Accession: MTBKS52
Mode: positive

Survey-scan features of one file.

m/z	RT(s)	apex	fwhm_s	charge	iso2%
188.957	368	4.1e0	4	-	-
160.973	368	3.0e0	5	-	-
111.990	369	1.7e1	8	-	-
112.958	369	1.2e1	3	-	-
110.522	369	3.0e0	8	-	-
124.957	371	5.1e0	2	-	-
100.016	371	4.1e0	6	-	-
139.965	371	3.2e0	5	-	-
1294.292	371	2.0e0	4	-	-
114.971	372	1.1e1	3	-	-
130.016	372	8.3e0	4	-	-
102.097	372	4.1e0	3	-	-
102.508	373	3.0e0	3	-	-
557.180	373	3.4e1	4	-	-
117.960	373	7.1e0	9	-	-
115.965	374	1.4e1	7	-	-
115.081	374	5.1e0	6	-	-
100.512	374	1.5e1	10	-	-
113.017	374	3.0e0	5	-	-
145.937	375	1.2e1	5	-	-
111.521	375	9.1e0	10	-	-
689.222	375	3.0e1	5	-	-
143.962	376	6.1e0	8	-	-
111.991	376	1.7e1	4	-	-
149.959	376	8.1e0	4	-	-
201.012	376	5.1e0	4	-	-
430.140	378	3.0e1	3	-	-
117.933	378	6.1e0	4	-	-
158.006	378	1.7e1	4	-	-
179.149	378	1.3e1	4	-	-
1291.211	378	2.0e0	5	-	-
110.522	380	4.1e0	3	-	-
111.985	381	2.0e1	6	-	-
140.998	381	5.1e0	6	-	-
149.960	381	5.1e0	4	-	-
113.022	382	4.5e0	4	-	-
574.189	383	4.1e0	5	-	-
802.255	384	2.3e1	3	-	-
115.970	384	1.9e1	6	-	-
112.955	384	9.1e0	3	-	-
760.225	384	7.0e0	4	-	-
874.202	385	2.3e1	4	-	-
182.978	385	1.1e1	3	-	-
102.092	385	5.1e0	10	-	-
145.928	385	9.4e0	8	-	-
154.991	386	1.4e1	3	-	-
149.964	386	8.0e0	3	-	-
113.017	386	7.1e0	4	-	-
149.026	386	5.1e0	5	-	-
117.968	386	4.3e0	4	-	-
186.959	386	3.7e1	4	-	-
729.213	386	2.4e1	5	-	-
199.993	386	5.1e0	4	-	-
143.962	387	8.1e0	7	-	-
100.508	387	1.4e1	3	-	-
573.165	388	4.1e0	3	-	-
158.003	389	1.5e1	4	-	-
158.012	389	1.6e1	4	-	-
847.238	389	2.0e0	5	-	-
139.994	390	1.0e1	4	-	-
112.965	390	1.0e1	6	-	-
391.304	390	4.1e0	3	-	-
169.981	391	1.6e1	3	1	-
154.994	392	1.4e1	4	-	-
143.967	392	8.1e0	6	-	-
217.859	392	4.1e0	3	-	-
112.519	392	5.9e0	7	-	-
113.014	394	1.1e1	4	-	-
100.509	394	1.5e1	4	-	-
114.973	394	1.3e1	10	-	-
145.929	395	8.4e0	4	-	-
131.965	395	5.1e0	5	-	-
171.998	396	1.3e1	3	-	-
241.893	396	1.1e1	5	-	-
143.960	396	9.2e0	4	-	-
185.995	396	4.1e0	7	-	-
109.523	396	3.0e0	4	-	-
141.002	396	3.0e0	7	-	-
141.962	397	3.7e1	5	-	-
112.962	398	1.3e1	4	-	-
116.965	398	2.0e0	4	-	-
303.884	399	7.1e0	4	-	-
102.013	399	6.1e0	5	-	-
391.278	399	2.0e0	5	-	-
463.299	399	2.0e0	4	-	-
102.096	400	5.1e0	8	-	-
158.007	400	1.5e1	6	-	-
100.012	401	7.0e0	9	-	-
155.992	402	5.5e0	4	-	-
110.519	402	2.0e0	6	-	-
110.021	403	2.6e1	17	-	-
102.105	403	5.1e0	4	-	-
138.972	403	4.1e0	3	-	-
241.884	404	1.3e1	4	-	-
114.968	404	9.1e0	4	-	-
159.967	406	1.4e1	4	-	-
185.990	407	5.1e0	4	-	-
125.966	407	6.1e0	5	-	-
145.932	408	1.4e1	3	-	-
187.955	408	6.1e0	3	-	-
137.994	408	5.1e0	3	-	-
199.998	409	5.2e0	3	-	-
146.983	409	4.1e0	2	-	-
102.508	409	4.1e0	5	-	-
156.974	409	1.5e1	6	-	-
147.972	410	6.2e0	4	-	-
156.970	410	1.4e1	7	-	-
285.168	410	6.5e0	7	-	-
184.985	411	1.3e1	4	-	-
113.020	412	5.1e0	3	-	-
202.964	412	4.1e0	6	-	-
111.987	414	3.0e1	13	-	-
100.511	414	1.4e1	7	-	-
153.997	415	4.1e0	3	-	-
146.933	415	2.0e0	4	-	-
241.888	415	1.2e1	7	-	-
125.985	415	2.0e0	4	-	-
165.992	416	7.1e0	4	-	-
171.992	416	1.1e1	6	-	-
145.937	416	1.0e1	5	-	-
102.133	416	4.1e0	4	-	-
146.978	416	2.0e0	4	-	-
303.903	417	5.1e0	6	-	-
241.896	417	1.1e1	6	-	-
115.967	418	1.4e1	5	-	-
185.999	418	3.0e0	3	-	-
171.996	418	2.1e1	7	-	-
158.007	418	2.0e1	8	-	-
169.978	418	1.5e1	6	-	-
111.981	419	1.9e1	5	-	-
142.988	419	4.9e0	4	-	-
127.974	419	4.1e0	5	-	-
102.511	419	3.0e0	5	-	-
201.026	420	9.1e0	7	-	-
155.001	420	1.1e1	3	-	-
113.021	420	8.1e0	3	-	-
199.983	420	5.1e0	7	-	-
182.992	421	1.6e1	4	-	-
112.518	421	9.1e0	4	-	-
199.993	421	7.1e0	3	-	-
158.003	421	2.1e1	6	-	-
213.901	422	4.1e0	4	-	-
100.014	422	7.9e0	6	-	-
183.986	422	4.1e0	8	-	-
124.964	422	3.0e0	6	-	-
149.957	423	7.1e0	7	-	-
271.199	423	2.0e0	4	-	-
124.964	424	3.0e0	6	-	-
169.983	424	1.3e1	5	-	-
236.945	425	1.0e1	3	-	-
332.093	425	2.7e1	5	-	-
117.960	426	8.1e0	4	-	-
391.307	426	4.1e0	4	-	-
112.965	426	1.8e1	2	-	-
195.932	427	2.0e0	4	-	-
177.134	428	1.5e1	4	-	-
266.067	428	3.7e1	5	-	-
383.163	428	3.1e1	3	-	-
294.226	428	2.7e1	6	-	-
149.139	428	2.3e1	4	-	-
159.120	428	1.1e1	6	-	-
277.213	428	9.1e0	3	-	-
111.089	428	3.0e0	3	-	-
711.394	429	2.7e1	5	-	-
276.205	429	3.5e1	6	-	-
117.939	430	8.1e0	7	-	-
1461.681	430	3.0e0	2	-	-
114.973	430	9.1e0	4	-	-
113.019	430	5.8e0	3	-	-
497.150	431	9.1e0	4	-	-
126.960	431	5.1e0	5	-	-
153.127	431	3.0e0	4	-	-
110.523	434	4.1e0	4	-	-
112.019	435	3.7e1	36	-	-
113.017	435	8.0e0	4	-	-
144.985	435	3.0e0	3	-	-
152.996	435	2.0e0	4	-	-
112.961	436	2.0e1	4	-	-
258.890	436	7.1e0	6	-	-
156.971	437	1.4e1	4	-	-
549.149	437	2.0e0	5	-	-
158.010	437	1.7e1	5	-	-
983.644	437	2.0e0	5	-	-
100.513	438	2.1e1	18	-	-
147.969	438	6.2e0	6	-	-
112.520	438	1.1e1	2	-	-
111.985	439	2.1e1	8	-	-
143.961	439	1.2e1	5	-	-
199.995	439	6.1e0	6	-	-
130.014	439	1.0e1	6	-	-
111.518	440	1.0e1	6	-	-
165.990	441	6.1e0	4	-	-
117.934	441	5.1e0	6	-	-
169.982	442	1.7e1	5	-	-
112.518	442	8.8e0	3	-	-
127.042	442	5.1e0	5	-	-
185.990	442	5.1e0	3	-	-
143.038	443	5.1e0	5	-	-
114.974	444	1.1e1	7	-	-
112.523	444	6.1e0	4	-	-
111.987	446	1.9e1	5	-	-
171.150	446	3.0e0	4	-	-
143.960	446	1.1e1	4	-	-
113.025	447	5.1e0	4	-	-
115.967	448	1.7e1	9	-	-
107.076	448	2.0e0	3	-	-
111.524	448	9.1e0	8	-	-
147.123	449	1.4e1	7	-	-
165.129	449	2.5e1	7	-	-
100.508	449	1.7e1	9	-	-
131.938	450	4.1e0	3	-	-
140.948	450	2.0e0	3	-	-
142.964	450	6.1e0	6	-	-
112.016	451	3.7e1	8	-	-
110.525	451	4.5e0	3	-	-
158.007	451	2.1e1	11	-	-
182.990	452	1.0e1	5	-	-
123.116	452	3.0e0	6	-	-
167.154	453	7.1e0	6	-	-
145.938	453	1.7e1	5	-	-
109.026	453	3.0e0	5	-	-
131.093	453	3.0e0	3	-	-
149.137	454	3.4e1	7	-	-
177.131	455	2.0e1	5	-	-
323.081	455	1.4e1	5	-	-
112.956	455	8.1e0	6	-	-
101.009	456	4.1e0	3	-	-
143.042	457	9.1e0	3	-	-
100.016	457	6.0e0	4	-	-
351.149	457	3.0e0	4	-	-
196.146	458	9.1e0	4	-	-
112.019	459	3.2e1	20	-	-
135.120	459	1.7e1	5	-	-
481.249	459	4.1e0	4	-	-
115.963	459	1.3e1	5	-	-
119.089	460	1.9e1	4	-	-
601.346	460	1.4e1	2	-	-
137.137	460	1.4e1	5	-	-
109.105	460	6.1e0	3	-	-
137.099	460	5.1e0	3	-	-
115.074	460	4.1e0	3	-	-
139.993	460	1.4e1	6	-	-
115.070	460	3.0e0	6	-	-
111.989	461	2.2e1	11	-	-
182.981	461	1.4e1	5	-	-
102.015	462	6.1e0	7	-	-
112.515	463	6.1e0	8	-	-
138.977	463	3.0e0	4	-	-
258.896	463	8.4e0	5	-	-
102.127	463	4.1e0	5	-	-
110.525	463	3.0e0	3	-	-
323.075	463	3.0e0	3	-	-
145.936	464	1.3e1	5	-	-
182.989	464	1.2e1	5	-	-
130.010	465	8.3e0	3	-	-
101.510	465	4.1e0	3	-	-
236.077	465	4.1e0	5	-	-
100.015	465	4.1e0	4	-	-
116.974	466	5.1e0	6	-	-
184.988	466	1.2e1	5	-	-
158.004	467	1.5e1	6	-	-
143.963	467	1.4e1	3	-	-
114.976	467	7.1e0	6	-	-
142.982	467	5.1e0	4	-	-
110.019	468	2.0e1	12	-	-
154.999	468	1.5e1	5	-	-
147.971	468	2.0e0	6	-	-
199.993	468	8.1e0	4	-	-
153.969	468	4.5e0	7	-	-
184.983	469	1.4e1	7	-	-
110.521	469	5.1e0	4	-	-
242.895	469	3.0e0	4	-	-
566.331	469	2.0e0	3	-	-
115.971	470	1.9e1	6	-	-
100.510	470	1.8e1	12	-	-
223.992	471	4.1e0	4	-	-
679.300	472	1.2e1	4	-	-
130.010	472	9.1e0	3	-	-
101.507	472	4.1e0	8	-	-
169.981	473	2.0e1	7	-	-
101.074	473	6.1e0	5	-	-
638.248	474	3.3e1	6	-	-
301.258	474	2.9e1	6	-	-
111.520	474	1.3e1	2	-	-
159.969	474	1.2e1	7	-	-
117.937	474	9.0e0	5	-	-
140.956	474	3.0e0	3	-	-
531.304	474	2.1e1	6	-	-
641.262	475	7.1e0	4	-	-
159.973	476	1.1e1	4	-	-
154.971	476	5.1e0	6	-	-
304.887	476	4.1e0	4	-	-
283.250	476	1.3e1	8	-	-
249.077	477	4.1e0	6	-	-
550.328	477	2.4e1	6	-	-
110.521	477	5.1e0	6	-	-
195.998	477	4.1e0	4	-	-
171.152	478	6.1e0	4	-	-
124.962	478	5.1e0	5	-	-
728.269	478	3.0e0	3	-	-
141.000	478	8.1e0	4	-	-
169.986	479	2.2e1	7	-	-
167.993	479	3.0e0	7	-	-
100.510	480	2.1e1	14	-	-
149.957	480	6.1e0	6	-	-
213.884	480	5.1e0	4	-	-
638.255	481	2.0e1	4	-	-
145.935	481	1.1e1	5	-	-
114.969	481	8.9e0	3	-	-
110.972	481	3.0e0	5	-	-
179.057	481	3.0e0	5	-	-
101.077	481	3.0e0	4	-	-
115.969	482	2.2e1	13	-	-
303.891	482	1.0e1	4	-	-
257.230	482	9.1e0	4	-	-
146.982	483	2.0e0	4	-	-
143.043	483	4.1e0	3	-	-
145.940	484	1.4e1	3	-	-
127.968	484	6.1e0	5	-	-
109.027	484	2.0e0	7	-	-
165.987	485	8.1e0	8	-	-
102.014	485	6.8e0	6	-	-
100.014	485	6.1e0	2	-	-
140.955	485	4.1e0	4	-	-
111.983	485	2.0e1	4	-	-
149.953	485	8.1e0	7	-	-
113.017	486	8.9e0	5	-	-
102.034	486	6.1e0	5	-	-
110.519	486	5.1e0	6	-	-
125.994	486	3.0e0	3	-	-
213.894	487	4.1e0	5	-	-
260.884	487	2.0e0	4	-	-
114.976	487	9.1e0	5	-	-
176.977	487	4.1e0	6	-	-
114.016	487	3.0e0	5	-	-
111.985	488	1.8e1	4	-	-
139.993	488	1.5e1	6	-	-
100.018	488	7.1e0	4	-	-
149.023	488	6.5e0	8	-	-
549.290	488	3.0e0	3	-	-
154.992	489	2.1e1	5	-	-
113.021	489	1.0e1	4	-	-
102.125	489	5.1e0	4	-	-
125.964	489	3.0e0	3	-	-
117.961	490	1.0e1	3	-	-
130.011	490	9.1e0	3	-	-
117.939	490	7.1e0	3	-	-
102.095	490	5.1e0	4	-	-
115.969	492	1.8e1	8	-	-
158.006	492	1.2e1	5	-	-
102.511	492	3.0e0	5	-	-
101.050	492	2.0e0	4	-	-
101.071	493	5.1e0	6	-	-
110.523	493	5.1e0	7	-	-
109.021	493	3.0e0	8	-	-
117.939	493	8.1e0	3	-	-
109.523	493	4.1e0	4	-	-
391.791	493	2.0e0	6	-	-
111.525	494	1.2e1	6	-	-
127.968	495	6.1e0	4	-	-
102.511	495	3.0e0	5	-	-
124.962	496	9.1e0	5	-	-
228.203	497	2.5e1	6	-	-
182.980	497	1.8e1	5	-	-
154.991	497	2.1e1	4	-	-
159.970	498	1.8e1	6	-	-
110.021	498	2.8e1	43	-	-
139.991	498	2.1e1	5	-	-
100.509	500	1.5e1	4	-	-
102.094	500	5.1e0	4	-	-
223.996	500	4.8e0	5	-	-
143.960	500	1.0e1	3	-	-
149.956	500	6.1e0	4	-	-
111.989	501	2.8e1	14	-	-
169.981	501	2.0e1	4	-	-
158.003	501	1.6e1	5	-	-
111.524	501	1.4e1	6	-	-
130.006	501	7.6e0	6	-	-
102.019	501	5.1e0	2	-	-
113.014	502	7.1e0	9	-	-
131.934	502	3.0e0	4	-	-
366.138	502	3.0e0	4	-	-
129.948	502	2.0e0	5	-	-
111.984	504	2.1e1	11	-	-
114.972	504	1.4e1	6	-	-
102.512	504	3.0e0	4	-	-
149.026	505	4.1e0	5	-	-
115.970	505	1.6e1	3	-	-
143.956	505	8.1e0	3	-	-
112.518	505	7.3e0	4	-	-
110.524	506	6.9e0	7	-	-
127.966	506	4.1e0	3	-	-
199.985	507	5.4e0	5	-	-
102.135	507	3.0e0	7	-	-
171.997	507	1.3e1	8	-	-
184.986	507	1.3e1	5	-	-
182.189	507	3.0e0	5	-	-
100.510	508	1.8e1	33	-	-
179.995	509	4.1e0	2	-	-
111.519	509	1.5e1	5	-	-
